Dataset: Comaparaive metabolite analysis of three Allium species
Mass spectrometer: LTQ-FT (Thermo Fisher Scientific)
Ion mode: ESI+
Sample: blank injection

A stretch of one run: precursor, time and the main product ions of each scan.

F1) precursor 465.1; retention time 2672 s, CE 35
strong (>30%): 195.1 196.1 209.1 210.1 415.2 429.0 446.6 447.2
medium (5-30%): 191.0 193.0 194.1 197.1 208.1 211.0 213.9 227.0 253.2 297.3 322.1 348.9 357.9 365.4 366.6 374.1 377.9 401.3 421.0 422.3 424.1 430.9 432.3 434.4 442.0 444.1 448.8 456.1

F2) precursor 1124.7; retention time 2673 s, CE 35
strong (>30%): 1065.6 1066.6
medium (5-30%): 994.6 995.6 1105.7 1106.7
weak (<5%): 1038.6 1067.6 1096.6

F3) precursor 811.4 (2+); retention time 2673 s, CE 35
strong (>30%): 679.8 680.5 736.4 737.1
medium (5-30%): 666.0 667.0 722.4 723.1 727.7 788.1 788.9 792.8 793.7 801.7 994.5 1065.5 1066.5 1164.5 1165.6 1221.6 1222.6
weak (<5%): 308.2 728.5

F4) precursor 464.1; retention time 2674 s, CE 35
strong (>30%): 193.9 195.1 209.0
medium (5-30%): 191.1 193.0 196.1 207.1 208.1 210.1 211.1 227.0 428.1 445.2 446.3

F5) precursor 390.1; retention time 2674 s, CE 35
strong (>30%): 137.2 308.0 371.3 372.4
medium (5-30%): 122.3 135.2 150.2 153.2 154.2 164.2 180.0 186.3 197.2 215.2 251.1 254.2 277.5 282.1 298.2 306.2 314.2 322.1 330.3 335.0 343.5 348.3 349.2 354.4 362.3 368.1 374.9 376.0 388.1 390.5
weak (<5%): 138.0 261.0

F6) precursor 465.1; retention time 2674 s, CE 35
strong (>30%): 195.0 196.1 211.0 446.4 447.3
medium (5-30%): 157.2 180.2 190.8 192.9 208.2 209.0 210.2 269.3 283.1 305.9 306.7 335.7 345.1 351.2 379.4 400.4 415.2 419.1 423.2 423.8 427.0 429.3 432.7 435.3 436.7 437.3 442.4 448.7 450.1 455.6 456.3

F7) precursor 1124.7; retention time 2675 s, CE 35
strong (>30%): 1065.7 1066.7
medium (5-30%): 994.7 995.7 1067.7 1105.6 1106.7

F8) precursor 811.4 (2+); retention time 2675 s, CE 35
strong (>30%): 680.5 736.6
medium (5-30%): 665.8 666.5 679.8 722.7 737.6 787.8 788.6 793.2 801.8 1065.5 1164.5 1165.5 1221.6
weak (<5%): 1222.5

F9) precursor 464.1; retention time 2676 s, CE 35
strong (>30%): 193.0 194.0 195.0 209.1
medium (5-30%): 179.2 196.1 207.1 208.1 210.1 211.0 213.2 225.3 227.0 445.6 446.4 463.8
weak (<5%): 444.9 447.0

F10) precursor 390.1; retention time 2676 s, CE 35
strong (>30%): 137.0 308.0 372.3 382.3
medium (5-30%): 153.0 164.0 165.1 180.4 208.0 221.4 234.4 248.0 252.7 268.2 286.9 291.1 303.2 306.9 330.3 332.7 334.9 343.4 344.5 346.4 347.3 348.2 349.3 352.2 354.3 362.1 364.5 371.3 374.5 377.6 380.6 383.3

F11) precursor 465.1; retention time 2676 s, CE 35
strong (>30%): 195.0 196.1 209.0 210.1 211.0 419.4 433.2 446.3 447.4 455.6
medium (5-30%): 193.1 194.1 197.1 207.1 208.1 212.4 228.2 229.2 250.0 250.8 269.2 281.2 283.2 307.5 415.3 424.1 427.2 428.4 429.0 432.4 434.4 435.3 445.1 448.5 449.9 453.1

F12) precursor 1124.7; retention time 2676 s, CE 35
strong (>30%): 1065.6 1066.6
medium (5-30%): 995.6 1067.6 1105.6 1106.7

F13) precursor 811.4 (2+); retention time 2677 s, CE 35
strong (>30%): 680.1 736.6
medium (5-30%): 665.8 666.5 681.0 722.7 737.5 787.9 788.6 793.2 794.0 1065.4 1164.5 1165.5 1221.6
weak (<5%): 802.1 1066.4 1222.6

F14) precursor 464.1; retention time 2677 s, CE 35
strong (>30%): 193.0 195.1 208.1 209.0
medium (5-30%): 179.1 194.1 196.0 207.1 210.0 211.0 213.1 226.2 227.0 417.1 428.1 445.3 446.4
weak (<5%): 448.1 459.9

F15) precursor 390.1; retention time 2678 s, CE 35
strong (>30%): 164.2 165.1 308.0 371.6 372.3
medium (5-30%): 135.1 136.4 137.1 153.1 163.3 178.0 180.3 263.9 279.0 316.4 318.3 322.1 330.3 332.2 336.3 344.6 346.2 347.1 348.3 349.0 353.3 354.4 356.3 361.3 362.2 368.5 373.1 374.8 376.0 380.7 382.7

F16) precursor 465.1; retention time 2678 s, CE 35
strong (>30%): 193.0 195.1 196.0 209.1 210.1 211.4 415.3 446.3 447.4 448.9
medium (5-30%): 178.0 179.1 186.1 194.1 197.1 208.3 213.0 226.9 283.9 317.3 323.4 383.3 392.5 405.5 416.3 418.4 419.5 422.2 424.0 428.3 429.1 432.3 433.5 436.9 450.1 455.6

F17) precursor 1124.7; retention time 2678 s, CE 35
strong (>30%): 1065.8 1066.7
medium (5-30%): 995.6 1067.7 1105.7 1106.7
weak (<5%): 994.7 1038.6

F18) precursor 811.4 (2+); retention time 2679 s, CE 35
strong (>30%): 680.1 736.6
medium (5-30%): 665.8 666.5 681.0 722.4 723.0 737.5 788.2 793.1 794.1 801.8 1065.5 1164.6 1165.5 1221.7
weak (<5%): 727.7 789.2 1166.6 1222.6

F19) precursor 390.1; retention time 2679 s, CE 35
strong (>30%): 308.0 322.0 371.7 372.3
medium (5-30%): 120.1 137.0 138.0 153.2 159.3 161.1 164.0 165.4 176.2 181.0 207.4 250.3 265.7 276.1 288.3 297.7 307.3 317.5 318.4 334.0 340.3 346.4 348.3 352.2 354.4 362.3 368.7 374.9 376.7 380.9 382.1 386.2

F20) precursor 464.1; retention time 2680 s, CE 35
strong (>30%): 192.9 195.0 209.1
medium (5-30%): 179.0 194.0 196.1 207.1 208.2 210.0 211.0 212.1 213.2 227.1 279.5 428.1 445.4 446.3
weak (<5%): 197.1 226.2 235.9 436.5

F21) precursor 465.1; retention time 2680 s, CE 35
strong (>30%): 195.1 196.0 209.0 210.1 415.2 427.3 446.4 447.3 450.0
medium (5-30%): 193.2 207.3 208.1 211.2 212.1 227.1 251.1 280.1 296.9 320.4 349.3 351.1 375.4 383.1 401.2 405.3 413.4 419.4 422.4 425.2 429.0 432.3 433.5 434.5 444.6 448.9 456.1

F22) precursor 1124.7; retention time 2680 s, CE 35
strong (>30%): 1065.7 1066.7
medium (5-30%): 995.7 1067.7 1105.6 1106.7
weak (<5%): 994.7

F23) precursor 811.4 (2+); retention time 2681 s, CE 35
strong (>30%): 679.8 680.5 736.6
medium (5-30%): 665.8 666.6 722.6 727.7 737.5 788.1 789.2 793.6 801.7 994.5 1065.5 1164.6 1165.6 1221.7 1222.6
weak (<5%): 723.5 1066.5

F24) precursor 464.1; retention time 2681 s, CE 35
strong (>30%): 194.1 195.0 209.2
medium (5-30%): 192.1 193.0 196.2 207.0 208.3 210.1 211.1 226.2 445.3 446.3 454.3
weak (<5%): 370.4 418.4 428.2

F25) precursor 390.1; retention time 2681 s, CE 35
strong (>30%): 308.0 372.4
medium (5-30%): 137.2 138.0 190.2 223.4 245.2 251.1 273.5 279.2 281.2 297.0 298.2 301.9 322.0 346.7 348.5 354.3 357.3 362.0 363.4 371.4 375.3 376.1 380.8 382.0
weak (<5%): 119.0 236.1 260.2 263.0 276.2 277.3 314.6 332.9 336.2 343.2

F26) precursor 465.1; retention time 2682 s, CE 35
strong (>30%): 195.1 196.0 208.9 210.0 415.2 446.3 447.4
medium (5-30%): 180.2 193.0 194.0 197.2 199.3 213.2 213.8 226.1 226.8 228.0 283.3 293.3 295.2 308.1 341.4 373.9 389.1 395.6 419.3 423.5 427.0 429.3 432.5 433.2 437.4 444.1 448.7 455.2 456.2

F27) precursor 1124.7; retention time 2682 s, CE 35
strong (>30%): 1065.7 1066.6
medium (5-30%): 994.6 995.6 1067.7 1105.6 1106.7
weak (<5%): 1038.7

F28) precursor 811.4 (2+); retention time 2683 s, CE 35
strong (>30%): 680.1 736.4 737.0 788.1
medium (5-30%): 666.1 681.1 722.4 723.1 727.7 728.5 737.9 788.9 793.1 793.8 802.0 994.5 1065.5 1066.5 1164.5 1165.6 1166.6 1221.5 1222.5
weak (<5%): 671.4

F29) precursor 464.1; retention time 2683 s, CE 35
strong (>30%): 193.0 195.0 208.2 209.1
medium (5-30%): 193.9 196.1 207.1 210.1 211.1 226.9 428.1 445.2 446.2 454.7
weak (<5%): 179.0 432.4 464.2

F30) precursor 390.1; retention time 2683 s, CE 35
strong (>30%): 298.0 307.8 372.3
medium (5-30%): 137.2 149.1 251.1 262.2 282.2 297.3 313.3 321.9 341.3 349.2 360.0 371.6 380.8
weak (<5%): 133.1 281.1 375.1

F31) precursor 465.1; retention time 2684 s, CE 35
strong (>30%): 194.1 195.0 196.2 209.2 210.0 415.1 446.3 447.4
medium (5-30%): 193.0 197.2 208.1 211.0 213.1 229.1 236.0 239.2 253.1 265.2 327.8 330.0 336.6 347.2 365.5 368.3 373.6 377.7 406.5 418.5 423.8 428.8 429.4 433.0 436.5 437.5 448.9 460.8

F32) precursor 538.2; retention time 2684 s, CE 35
strong (>30%): 519.2 520.5
medium (5-30%): 268.3 269.1 281.2 282.2 283.1 296.2 299.1 303.5 308.0 315.5 356.3 364.3 393.4 401.9 411.2 419.3 435.4 453.0 457.2 465.5 469.9 477.3 492.2 501.4 502.3 505.3 509.3 510.4 514.3 521.4 522.4 523.0 529.3 530.2

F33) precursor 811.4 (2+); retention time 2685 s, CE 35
strong (>30%): 679.9 736.6
medium (5-30%): 666.1 680.5 722.7 728.2 737.6 788.0 788.6 793.2 801.7 1065.4 1164.6 1165.5 1221.6 1222.7
weak (<5%): 994.6

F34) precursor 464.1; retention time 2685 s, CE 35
strong (>30%): 193.0 194.0 195.0 209.1
medium (5-30%): 192.0 196.0 207.2 208.1 210.1 211.1 227.0 445.3 446.2
weak (<5%): 252.4 447.2

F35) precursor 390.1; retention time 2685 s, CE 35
strong (>30%): 308.0 371.5 372.4
medium (5-30%): 137.0 138.1 149.3 164.3 165.2 179.0 181.2 194.2 218.2 223.1 250.8 275.2 282.3 290.1 298.1 302.3 306.9 316.8 319.7 320.3 321.8 344.4 346.3 348.8 361.2 362.4 368.8 369.8 374.9 376.1 380.7 382.2 390.4

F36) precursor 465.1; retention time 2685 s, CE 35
strong (>30%): 195.0 196.2 208.9 210.1 446.4 447.4
medium (5-30%): 179.1 180.1 193.1 197.1 205.4 208.1 211.1 212.1 226.9 227.9 253.0 281.8 283.4 311.6 359.3 373.1 392.6 405.2 407.5 415.2 420.2 427.2 428.7 429.4 433.2 449.1 455.6 462.0
weak (<5%): 213.0 236.1

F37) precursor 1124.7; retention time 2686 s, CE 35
strong (>30%): 1065.7 1066.7
medium (5-30%): 1067.7 1105.8 1106.7
weak (<5%): 995.7 1038.7

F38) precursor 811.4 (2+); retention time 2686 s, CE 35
strong (>30%): 736.6
medium (5-30%): 666.0 679.9 680.5 722.4 723.0 737.6 787.8 788.6 793.2 794.3 1065.5 1164.6 1165.6 1221.7
weak (<5%): 666.9 727.6 801.7 1066.5

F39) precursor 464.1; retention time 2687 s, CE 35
strong (>30%): 193.0 194.0 195.1 208.3 209.1
medium (5-30%): 192.1 196.2 207.1 210.1 211.1 213.0 227.1 428.1 445.2 446.4 463.9
weak (<5%): 178.9 414.8 415.5 432.3 447.4

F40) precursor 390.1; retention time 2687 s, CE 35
strong (>30%): 137.1 307.9 371.3 372.4
medium (5-30%): 119.1 123.0 138.1 164.1 165.2 235.1 247.3 250.3 263.2 273.3 298.3 299.7 303.5 306.2 316.7 321.4 322.1 326.7 330.3 333.6 344.2 345.4 347.4 348.4 353.6 354.3 359.1 367.6 369.0 373.7 374.9 380.6
